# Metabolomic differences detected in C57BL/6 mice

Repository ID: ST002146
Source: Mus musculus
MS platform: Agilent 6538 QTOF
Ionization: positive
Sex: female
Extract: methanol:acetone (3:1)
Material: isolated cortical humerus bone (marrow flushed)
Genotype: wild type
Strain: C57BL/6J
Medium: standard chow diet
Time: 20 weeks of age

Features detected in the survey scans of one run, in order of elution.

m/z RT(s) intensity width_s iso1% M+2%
174.874 1056 1.2e3 22 - -
217.097 1057 3.4e3 18 24 -
150.123 1057 1.4e3 22 - -
148.110 1057 1.3e3 22 - -
276.886 1057 1.2e3 25 - -
239.234 1057 1.2e3 53 - -
111.940 1059 2.1e3 10 - -
266.954 1059 1.5e3 40 - -
267.113 1059 1.4e3 30 - -
149.935 1060 1.3e3 8 - -
133.004 1061 2.0e3 12 - -
250.174 1061 1.4e3 49 - -
150.929 1061 1.2e3 11 - -
231.900 1063 2.0e3 8 - -
226.901 1063 1.9e3 20 - -
193.928 1063 1.2e3 12 - -
231.249 1064 1.4e3 76 - -
141.953 1066 6.4e3 34 - -
297.164 1067 1.3e3 20 - -
139.959 1067 1.2e3 14 - -
99.998 1068 2.2e3 117 - -
125.984 1068 2.1e3 153 - -
198.909 1068 1.9e3 128 - -
215.083 1068 1.2e3 8 - -
285.271 1070 2.4e3 33 - -
161.977 1070 1.9e3 69 - -
137.106 1070 1.7e3 34 - -
239.234 1070 1.4e3 12 - -
112.046 1070 1.3e3 30 - -
260.886 1070 1.1e3 35 - -
267.261 1070 1.1e3 25 - -
130.155 1071 1.4e3 25 - -
1259.932 1072 1.9e3 214 - -
192.937 1074 5.1e3 202 - -
130.998 1074 2.8e3 63 - -
220.932 1074 1.8e3 18 - -
138.097 1075 2.6e3 15 - -
285.276 1076 2.2e3 33 - -
143.995 1078 1.7e3 53 - -
270.912 1079 1.8e3 109 - -
114.088 1079 1.2e3 65 - -
141.957 1081 7.0e3 29 - -
217.103 1081 4.3e3 23 21 -
161.981 1081 1.7e3 11 - -
137.102 1081 1.3e3 20 - -
193.928 1082 2.0e3 10 - -
301.134 1082 1.9e3 191 - -
381.291 1082 1.5e3 23 - -
121.968 1083 1.8e3 25 - -
208.906 1085 1.5e3 29 - -
143.149 1085 1.1e3 15 - -
204.884 1086 1.5e3 38 - -
146.077 1087 1.5e3 34 - -
258.247 1087 1.3e3 23 - -
108.957 1089 4.0e3 123 - -
215.119 1089 1.4e3 18 - -
236.851 1089 1.3e3 12 - -
297.158 1089 1.2e3 18 - -
134.891 1091 2.4e3 52 - -
204.889 1091 1.3e3 14 - -
120.968 1093 6.9e3 49 - -
120.078 1093 1.3e3 22 - -
276.881 1094 1.2e3 8 - -
168.933 1096 3.5e3 20 - -
150.912 1096 2.0e3 26 - -
110.056 1096 1.5e3 11 - -
161.977 1097 2.1e3 98 - -
245.095 1097 1.8e3 48 - -
137.106 1098 1.2e3 8 - -
240.953 1100 1.9e3 29 - -
108.077 1100 1.5e3 38 - -
150.933 1101 1.8e3 41 - -
130.155 1101 1.6e3 18 - -
114.955 1102 5.0e3 168 - -
149.905 1102 1.5e3 14 - -
267.113 1102 1.4e3 19 - -
107.947 1104 8.7e3 159 - -
138.097 1104 2.9e3 20 - -
210.906 1104 1.3e3 38 - -
178.024 1105 2.2e3 54 - -
121.964 1105 1.2e3 11 - -
305.154 1106 1.5e3 15 - -
266.954 1106 1.1e3 22 - -
168.951 1108 3.0e3 79 - -
138.101 1108 2.6e3 15 - -
220.932 1108 1.9e3 20 - -
137.102 1108 1.3e3 14 - -
110.067 1108 1.2e3 11 - -
124.963 1109 5.1e3 274 - -
143.991 1109 1.7e3 19 - -
231.905 1109 1.6e3 41 - -
104.897 1109 1.4e3 33 - -
248.893 1109 1.3e3 26 - -
193.928 1111 2.7e3 50 - -
198.909 1111 1.1e3 11 - -
100.953 1112 8.4e3 54 - -
320.893 1113 1.3e3 20 - -
126.957 1115 2.5e3 33 - -
109.099 1115 1.3e3 41 - -
269.129 1115 1.2e3 23 - -
128.069 1115 1.2e3 61 - -
150.123 1115 1.2e3 41 - -
149.042 1116 1.7e3 44 - -
133.008 1117 1.5e3 31 - -
139.959 1117 1.2e3 76 - -
133.924 1119 3.4e3 143 - -
111.943 1119 2.6e3 8 - -
148.906 1119 1.4e3 37 - -
204.884 1120 2.0e3 26 - -
198.909 1120 1.6e3 46 - -
123.962 1121 8.1e3 181 - -
305.148 1121 1.3e3 15 - -
205.905 1121 1.1e3 50 - -
285.271 1123 2.6e3 42 - -
297.164 1123 1.3e3 46 - -
381.291 1123 1.2e3 30 - -
99.998 1124 1.8e3 8 - -
178.903 1124 1.5e3 45 - -
245.095 1124 1.2e3 30 - -
218.915 1125 1.5e3 38 - -
226.948 1127 2.1e3 15 - -
240.958 1127 1.9e3 20 - -
215.083 1127 1.7e3 15 - -
214.915 1128 4.0e3 338 - -
290.938 1128 1.1e3 38 - -
164.992 1130 3.1e3 187 - -
168.933 1131 3.3e3 16 - -
246.857 1131 2.9e3 112 - -
138.994 1132 3.0e3 161 - -
208.906 1132 2.2e3 56 - -
260.886 1132 1.3e3 23 - -
120.964 1134 7.9e3 18 - -
137.962 1134 3.7e3 191 - -
191.938 1134 2.3e3 80 - -
201.883 1134 2.2e3 69 - -
204.889 1134 1.5e3 16 - -
150.933 1135 1.8e3 16 - -
239.234 1135 1.4e3 50 - -
217.103 1136 4.2e3 20 - -
130.998 1138 2.7e3 38 - -
1221.976 1138 2.1e3 293 - -
126.965 1138 1.9e3 12 - -
116.973 1139 4.6e3 155 - -
152.901 1139 2.9e3 76 - -
1559.909 1139 1.4e3 180 - -
107.006 1140 2.9e3 181 - -
158.972 1140 2.7e3 68 - -
162.903 1142 1.4e3 15 - -
174.947 1142 1.2e3 34 - -
178.903 1142 1.1e3 23 - -
230.884 1143 5.8e3 153 - -
240.953 1143 2.2e3 53 - -
381.291 1143 1.6e3 20 - -
231.900 1143 1.3e3 15 - -
229.138 1143 1.2e3 11 - -
168.933 1145 3.0e3 10 - -
208.911 1145 1.4e3 12 - -
183.971 1145 1.3e3 22 - -
172.856 1146 2.3e3 20 - -
293.202 1146 1.3e3 64 - -
181.981 1147 6.2e3 263 - -
193.923 1147 2.8e3 12 - -
178.024 1147 2.0e3 48 - -
202.868 1147 1.3e3 29 - -
120.078 1147 1.2e3 8 - -
236.851 1149 1.4e3 20 - -
105.011 1149 1.3e3 15 - -
290.938 1149 1.2e3 16 - -
158.976 1150 3.8e3 29 - -
150.123 1150 1.4e3 20 - -
224.909 1150 1.2e3 49 - -
110.941 1151 5.9e3 181 - -
105.008 1151 1.4e3 20 - -
267.113 1151 1.2e3 48 - -
1243.959 1157 2.5e3 252 - -
158.972 1158 3.5e3 11 - -
134.891 1158 3.4e3 99 - -
193.928 1158 3.3e3 35 - -
149.905 1158 1.8e3 53 - -
204.884 1158 1.6e3 20 - -
209.978 1158 1.5e3 57 - -
108.077 1158 1.2e3 10 - -
128.948 1160 3.9e3 64 - -
301.140 1160 1.2e3 11 - -
305.239 1160 1.2e3 16 - -
132.899 1161 3.2e3 202 - -
146.077 1161 2.3e3 23 - -
126.965 1161 2.1e3 19 - -
150.933 1162 2.0e3 15 - -
110.067 1162 1.6e3 18 - -
210.906 1162 1.3e3 30 - -
369.345 1162 1.1e3 18 - -
100.928 1164 7.8e3 15 - -
138.097 1164 2.6e3 25 - -
174.143 1164 2.1e3 33 - -
190.927 1164 1.2e3 7 - -
250.174 1165 1.3e3 72 - -
266.954 1168 1.6e3 108 - -
99.998 1169 2.1e3 26 - -
149.901 1169 1.8e3 8 - -
